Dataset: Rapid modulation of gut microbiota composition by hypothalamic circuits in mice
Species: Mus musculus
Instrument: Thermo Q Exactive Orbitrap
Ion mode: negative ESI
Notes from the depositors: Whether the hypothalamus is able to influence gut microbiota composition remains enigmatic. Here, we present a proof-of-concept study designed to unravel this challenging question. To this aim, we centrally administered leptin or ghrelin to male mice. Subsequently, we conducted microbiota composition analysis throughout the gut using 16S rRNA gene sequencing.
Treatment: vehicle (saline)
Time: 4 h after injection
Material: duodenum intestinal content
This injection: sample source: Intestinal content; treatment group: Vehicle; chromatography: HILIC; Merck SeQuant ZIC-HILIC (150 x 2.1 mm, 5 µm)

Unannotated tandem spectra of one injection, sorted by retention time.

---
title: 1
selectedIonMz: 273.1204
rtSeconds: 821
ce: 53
m_z: [273.1184,161.9724,89.0255,73.0410,68.9958]
height: [34,24,31,23,100]

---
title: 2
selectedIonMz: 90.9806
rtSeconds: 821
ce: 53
m_z: [88.9193,86.3302,69.4920,55.3712,54.0166]
height: [92,95,91,100,90]

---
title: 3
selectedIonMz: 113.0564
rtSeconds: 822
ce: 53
m_z: [113.0572,68.9959]
height: [7,100]

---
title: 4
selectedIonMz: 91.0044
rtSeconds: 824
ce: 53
m_z: [79.7360,79.3241,67.0869,66.1387,58.4610]
height: [80,84,89,86,100]

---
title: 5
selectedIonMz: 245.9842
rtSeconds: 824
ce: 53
m_z: [207.1243,69.0676,68.9962,61.9884]
height: [3,2,3,100]

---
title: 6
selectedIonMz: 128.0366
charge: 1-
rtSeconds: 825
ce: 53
m_z: [122.9333,111.0172,90.9467,84.9440]
height: [78,81,76,100]

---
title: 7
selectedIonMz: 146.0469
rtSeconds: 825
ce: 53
m_z: [144.0785,102.0570,91.9907,91.0605,88.0115,64.9832,50.9671]
height: [72,74,100,62,65,64,58]

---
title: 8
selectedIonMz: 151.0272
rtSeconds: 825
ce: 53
m_z: [151.0268,131.8426,108.0216,73.0636,67.8947]
height: [59,62,100,62,62]

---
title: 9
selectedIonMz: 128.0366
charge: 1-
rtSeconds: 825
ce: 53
m_z: [91.9906,88.0410,82.2491,69.7352,63.7023,61.9884,53.7104]
height: [24,26,22,17,20,100,16]

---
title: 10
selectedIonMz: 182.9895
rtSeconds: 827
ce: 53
m_z: [112.9872,68.9959]
height: [24,100]

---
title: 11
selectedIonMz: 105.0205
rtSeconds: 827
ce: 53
m_z: [105.0201,91.9903,86.9238,59.0138]
height: [53,42,22,100]

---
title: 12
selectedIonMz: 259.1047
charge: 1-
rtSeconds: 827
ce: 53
m_z: [236.8784,203.0133,107.9167,91.9924]
height: [60,69,60,100]

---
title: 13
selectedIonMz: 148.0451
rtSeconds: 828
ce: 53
m_z: [144.3102,127.0394,75.0300]
height: [96,83,100]

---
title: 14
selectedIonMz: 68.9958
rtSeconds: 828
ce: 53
m_z: [61.4032,50.6707]
height: [100,100]

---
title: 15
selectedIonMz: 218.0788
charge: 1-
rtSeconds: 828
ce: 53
m_z: [195.0978,114.0750,113.0373,91.9898,78.8718,61.9884]
height: [83,55,100,74,53,67]

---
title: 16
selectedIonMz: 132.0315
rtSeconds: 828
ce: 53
m_z: [113.1291,102.6898,66.5521,63.6774,55.3676,54.9738,52.1025,50.6488]
height: [85,100,75,71,77,62,72,64]

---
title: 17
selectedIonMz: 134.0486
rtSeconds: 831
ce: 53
m_z: [134.0492,107.0381,100.9337,96.1312,83.1145]
height: [100,52,21,23,22]

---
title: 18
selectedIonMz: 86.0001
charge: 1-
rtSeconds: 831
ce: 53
m_z: [86.0002,64.1940,57.6247,51.1870]
height: [100,33,30,40]

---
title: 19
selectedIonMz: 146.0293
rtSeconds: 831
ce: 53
m_z: [102.0573,91.9921,81.3786,72.4229,59.8244,59.7455]
height: [100,71,56,44,52,45]

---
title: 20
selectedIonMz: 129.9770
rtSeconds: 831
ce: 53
m_z: [101.0242,99.0803,91.9926,88.0412,61.9885]
height: [10,11,25,26,100]

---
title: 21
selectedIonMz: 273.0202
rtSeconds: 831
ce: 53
m_z: [263.2315,251.2173,159.1030,91.9904,68.9959,54.0138]
height: [30,30,30,47,100,23]

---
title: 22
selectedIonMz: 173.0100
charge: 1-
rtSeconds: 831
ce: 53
m_z: [154.9483,104.9690,91.9885,60.0780]
height: [100,42,54,34]

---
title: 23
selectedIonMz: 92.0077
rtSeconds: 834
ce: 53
m_z: [89.9269]
height: [100]

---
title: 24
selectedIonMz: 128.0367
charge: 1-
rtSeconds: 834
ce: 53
m_z: [128.0368,101.8507,63.9550,57.0730]
height: [100,7,5,6]

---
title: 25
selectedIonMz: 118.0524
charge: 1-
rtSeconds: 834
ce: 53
m_z: [118.0525,91.9919,74.0250,72.0094]
height: [43,19,100,57]

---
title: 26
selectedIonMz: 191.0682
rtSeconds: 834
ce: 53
m_z: [191.0688,165.8398,161.0583,131.0479,123.9476,105.9374,102.9498,91.9894,87.9262,83.0835,74.0250]
height: [77,39,66,98,43,40,63,65,72,32,100]

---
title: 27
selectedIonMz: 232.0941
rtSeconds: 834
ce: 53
m_z: [185.0349,145.0633,140.0844,127.0524,99.9271,91.9923,73.0409]
height: [16,14,18,14,100,15,86]

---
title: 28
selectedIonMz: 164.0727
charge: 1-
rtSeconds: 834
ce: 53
m_z: [128.4550,118.6216,91.9914,85.0406,71.5975]
height: [69,61,100,72,72]

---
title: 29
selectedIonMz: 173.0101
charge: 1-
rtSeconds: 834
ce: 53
m_z: [160.2105,91.6224,89.7959,86.6400,84.5590,68.5444,67.5769,56.0262,55.5494,50.5129]
height: [100,79,72,75,81,71,89,79,69,66]

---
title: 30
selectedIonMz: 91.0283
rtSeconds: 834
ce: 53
m_z: [60.6399,60.0376,59.0249,57.1322,53.5871]
height: [96,100,92,100,98]

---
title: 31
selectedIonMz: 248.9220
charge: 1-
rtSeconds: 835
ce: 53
m_z: [209.3631,206.5211,107.6209,99.9271,91.9916,90.9751]
height: [44,44,41,100,87,41]

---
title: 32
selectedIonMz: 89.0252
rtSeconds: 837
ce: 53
m_z: [89.0252,87.0093,79.1103,71.0140,66.0822]
height: [100,3,1,3,1]

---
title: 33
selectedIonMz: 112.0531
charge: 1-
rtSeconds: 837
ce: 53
m_z: [112.0531,88.9864,75.6558,56.9869]
height: [100,1,1,1]

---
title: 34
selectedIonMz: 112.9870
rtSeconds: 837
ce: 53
m_z: [112.9872,91.9903,68.9959]
height: [5,3,100]

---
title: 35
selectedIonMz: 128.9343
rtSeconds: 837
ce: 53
m_z: [94.7487,91.9944,84.9441,83.4521,79.9412,50.5301]
height: [37,35,100,37,32,25]

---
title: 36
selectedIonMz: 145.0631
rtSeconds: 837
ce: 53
m_z: [125.1161,108.1471,84.0888,71.0714]
height: [93,93,92,100]

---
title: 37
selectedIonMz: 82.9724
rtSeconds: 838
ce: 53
m_z: [78.3358,68.5274,68.4522,51.8133]
height: [100,66,82,67]

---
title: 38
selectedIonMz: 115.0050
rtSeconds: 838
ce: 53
m_z: [110.1894,103.4174,87.6345,82.5991,70.1317,55.3275]
height: [100,91,91,89,82,68]

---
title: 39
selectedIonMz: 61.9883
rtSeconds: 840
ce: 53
m_z: [61.9883]
height: [100]

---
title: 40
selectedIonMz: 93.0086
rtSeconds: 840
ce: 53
m_z: [93.0099,79.0722,65.0147]
height: [66,41,100]

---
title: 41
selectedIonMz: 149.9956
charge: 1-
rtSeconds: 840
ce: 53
m_z: [102.7729,91.9907,72.8626,62.9168,62.4490,60.6466,54.5041,51.6990]
height: [98,100,84,76,82,71,64,70]

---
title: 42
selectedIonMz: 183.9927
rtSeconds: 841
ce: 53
m_z: [113.9903,112.9871,91.9943,91.9888,69.9994,68.9959]
height: [16,16,24,25,63,100]

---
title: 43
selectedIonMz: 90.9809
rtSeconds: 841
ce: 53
m_z: [70.1729,56.1480]
height: [100,88]

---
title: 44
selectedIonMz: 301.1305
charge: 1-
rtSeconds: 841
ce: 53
m_z: [156.5697,87.6863,82.8361,59.1492,54.3034]
height: [94,97,100,88,84]

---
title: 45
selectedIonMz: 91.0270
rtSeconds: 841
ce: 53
m_z: [87.6211,81.3858,72.8415,70.3871,54.5514,50.9749]
height: [86,84,100,83,84,72]

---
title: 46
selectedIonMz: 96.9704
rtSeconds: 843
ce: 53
m_z: [96.9707,91.9892,79.9579,78.9595]
height: [6,3,10,100]

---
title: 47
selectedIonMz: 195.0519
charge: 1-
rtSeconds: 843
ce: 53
m_z: [195.0515,91.0005,75.0092,59.0140]
height: [64,35,100,42]

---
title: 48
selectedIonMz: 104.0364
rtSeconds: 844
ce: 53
m_z: [104.0365,91.9885,74.0251,72.0093,59.9341]
height: [49,20,100,37,17]

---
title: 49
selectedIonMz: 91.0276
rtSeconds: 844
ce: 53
m_z: [87.3746,84.0025,70.3620,69.5256,62.4286,61.0639,59.8627,51.7035]
height: [100,90,93,90,83,90,82,84]

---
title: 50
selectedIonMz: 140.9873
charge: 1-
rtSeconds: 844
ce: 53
m_z: [132.0192,108.1363,106.8318,103.3215,91.9922,90.1425,84.1618,59.1187]
height: [63,52,54,56,100,58,54,50]

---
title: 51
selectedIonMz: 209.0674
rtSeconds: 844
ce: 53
m_z: [175.7481,160.2360,94.4314,91.9905,58.6234,57.9881,56.6717]
height: [32,35,37,100,27,29,30]

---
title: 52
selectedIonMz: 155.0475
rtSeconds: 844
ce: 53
m_z: [128.0788,126.0910,100.1137,91.9892,68.9751]
height: [82,74,95,100,90]

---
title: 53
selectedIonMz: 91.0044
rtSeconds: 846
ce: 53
m_z: [84.9890,82.2585]
height: [100,98]

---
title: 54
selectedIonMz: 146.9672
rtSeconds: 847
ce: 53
m_z: [61.9884]
height: [100]

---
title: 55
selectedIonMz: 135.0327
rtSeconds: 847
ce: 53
m_z: [135.0325,92.0263,89.0253,66.0099,65.0146,52.0152]
height: [61,100,17,15,51,5]

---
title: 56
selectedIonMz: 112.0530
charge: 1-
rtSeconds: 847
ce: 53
m_z: [68.9959]
height: [100]

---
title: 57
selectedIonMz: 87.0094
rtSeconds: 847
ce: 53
m_z: [79.7333,73.6491,69.8108,67.6950]
height: [91,87,100,91]

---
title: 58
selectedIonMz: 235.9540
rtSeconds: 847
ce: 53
m_z: [203.0345,179.1564,91.9887,61.9884]
height: [9,9,11,100]

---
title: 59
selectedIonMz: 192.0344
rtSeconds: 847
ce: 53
m_z: [165.9130,104.8633,91.9911,77.1021]
height: [65,63,100,66]

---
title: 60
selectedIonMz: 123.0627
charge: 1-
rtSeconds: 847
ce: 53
m_z: [108.8858,86.7194,84.6969,76.5030,69.8353,66.4028,59.1978,58.4641]
height: [100,85,88,81,83,76,90,74]

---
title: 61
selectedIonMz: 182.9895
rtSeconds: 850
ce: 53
m_z: [112.9871,68.9959]
height: [25,100]

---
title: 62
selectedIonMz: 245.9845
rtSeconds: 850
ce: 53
m_z: [154.9895,91.9899,81.0680,61.9883]
height: [4,4,4,100]

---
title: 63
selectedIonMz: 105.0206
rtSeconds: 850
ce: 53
m_z: [105.0206,77.6938,72.9937,59.0138,58.7675]
height: [50,18,22,100,19]

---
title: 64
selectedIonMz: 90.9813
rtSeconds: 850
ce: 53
m_z: [80.7478,70.2890,68.1842,68.1349,51.8005,51.1857]
height: [92,95,93,100,92,93]

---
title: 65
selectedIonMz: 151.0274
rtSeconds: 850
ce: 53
m_z: [151.0278,60.1361]
height: [100,49]

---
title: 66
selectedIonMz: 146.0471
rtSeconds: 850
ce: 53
m_z: [102.0572,91.9918,75.6700,75.2444,70.7420,69.3575,66.3399,65.7576,56.5276,51.5880,50.5563]
height: [97,100,78,80,72,68,70,68,71,66,68]

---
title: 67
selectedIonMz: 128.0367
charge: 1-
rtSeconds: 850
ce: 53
m_z: [96.3901,84.9438,73.9667,63.5854]
height: [28,100,25,24]

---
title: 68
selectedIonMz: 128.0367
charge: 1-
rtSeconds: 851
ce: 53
m_z: [119.1862,116.6671,114.1352,104.4834,91.2061,88.0412,72.3673,69.6220,65.7592,61.9884]
height: [11,12,12,14,14,17,11,12,14,100]

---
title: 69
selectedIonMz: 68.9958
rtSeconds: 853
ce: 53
m_z: [52.5337,50.6207]
height: [81,100]

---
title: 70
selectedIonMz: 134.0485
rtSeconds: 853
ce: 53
m_z: [134.0487,116.0085,107.0375,91.9905]
height: [100,24,36,24]

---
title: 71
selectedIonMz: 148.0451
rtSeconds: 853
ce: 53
m_z: [112.7892,111.8624,91.9931,75.9531,67.3135,58.2046]
height: [63,75,100,58,53,53]

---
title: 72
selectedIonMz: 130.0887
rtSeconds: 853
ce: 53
m_z: [130.0891,115.0376,88.0410,61.9883]
height: [12,14,18,100]

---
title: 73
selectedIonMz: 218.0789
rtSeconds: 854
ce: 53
m_z: [172.9481,119.0546,76.0853,61.9884]
height: [70,83,56,100]

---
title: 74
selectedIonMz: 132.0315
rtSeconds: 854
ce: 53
m_z: [117.1311,91.9928,88.0412,66.0129,50.0134]
height: [78,100,75,68,62]

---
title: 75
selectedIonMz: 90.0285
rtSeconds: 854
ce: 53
m_z: [90.0287,87.2387,71.0273,64.4688,54.2394,51.4238,51.1767]
height: [100,53,49,54,53,52,40]

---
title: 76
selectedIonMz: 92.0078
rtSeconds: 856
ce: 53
m_z: [86.3625,68.3271,53.3500]
height: [100,81,82]

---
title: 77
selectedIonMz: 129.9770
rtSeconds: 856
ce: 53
m_z: [114.1361,98.0716,91.9902,91.9807,88.0413,82.0858,61.9884]
height: [7,6,9,6,17,7,100]

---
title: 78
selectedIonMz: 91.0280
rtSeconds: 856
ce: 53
m_z: [61.8462,59.3025,51.0862]
height: [100,100,67]

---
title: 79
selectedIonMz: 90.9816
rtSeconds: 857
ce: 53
m_z: [90.4911]
height: [100]

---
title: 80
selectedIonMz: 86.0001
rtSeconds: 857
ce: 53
m_z: [86.0002,68.3918,64.6978,55.1798,50.8346]
height: [100,25,23,23,21]

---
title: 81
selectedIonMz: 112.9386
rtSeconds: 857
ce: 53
m_z: [112.9388,79.9579,68.9958]
height: [4,6,100]

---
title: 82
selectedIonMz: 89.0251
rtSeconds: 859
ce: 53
m_z: [89.0252,87.0098,71.0143]
height: [100,2,3]

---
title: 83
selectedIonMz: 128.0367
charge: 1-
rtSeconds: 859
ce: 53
m_z: [128.0368,124.7054,120.2073,112.1852,82.0308,79.9042]
height: [100,3,3,3,4,3]

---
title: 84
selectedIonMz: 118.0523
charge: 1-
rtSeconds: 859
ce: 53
m_z: [118.0526,91.9903,74.0251,72.0094]
height: [52,24,100,70]

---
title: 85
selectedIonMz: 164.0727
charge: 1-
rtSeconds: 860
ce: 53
m_z: [149.0052,147.0470,93.9738,60.8888]
height: [82,100,84,66]

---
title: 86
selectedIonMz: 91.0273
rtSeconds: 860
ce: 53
m_z: [78.3654,77.2017,75.9005,66.8151,64.0196,63.9933]
height: [100,85,83,95,81,96]

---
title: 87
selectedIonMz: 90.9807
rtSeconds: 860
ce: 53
m_z: [86.6658,67.3653,62.4286,59.2816,55.4591,54.3349]
height: [99,95,88,81,100,97]

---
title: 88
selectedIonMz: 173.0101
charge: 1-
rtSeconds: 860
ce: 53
m_z: [154.9489,119.5564,96.6845,77.9223,71.1914,69.4569,68.3308,62.2758]
height: [100,37,36,32,41,35,36,37]

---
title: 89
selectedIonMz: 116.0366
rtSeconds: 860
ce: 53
m_z: [112.8534,102.8563,94.9455,92.0041,91.9918,84.8789,75.9885,65.9600,62.9151,58.0713,55.9829,54.9560,54.9386,54.9040]
height: [81,100,84,78,92,92,60,71,69,72,59,67,62,63]

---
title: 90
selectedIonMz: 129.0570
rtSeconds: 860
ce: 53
m_z: [122.9491,91.9904,89.8839,84.9438]
height: [34,38,31,100]

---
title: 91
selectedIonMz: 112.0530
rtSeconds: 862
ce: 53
m_z: [112.0531,92.1870,59.7601,58.8914,58.0298]
height: [100,1,1,1,1]
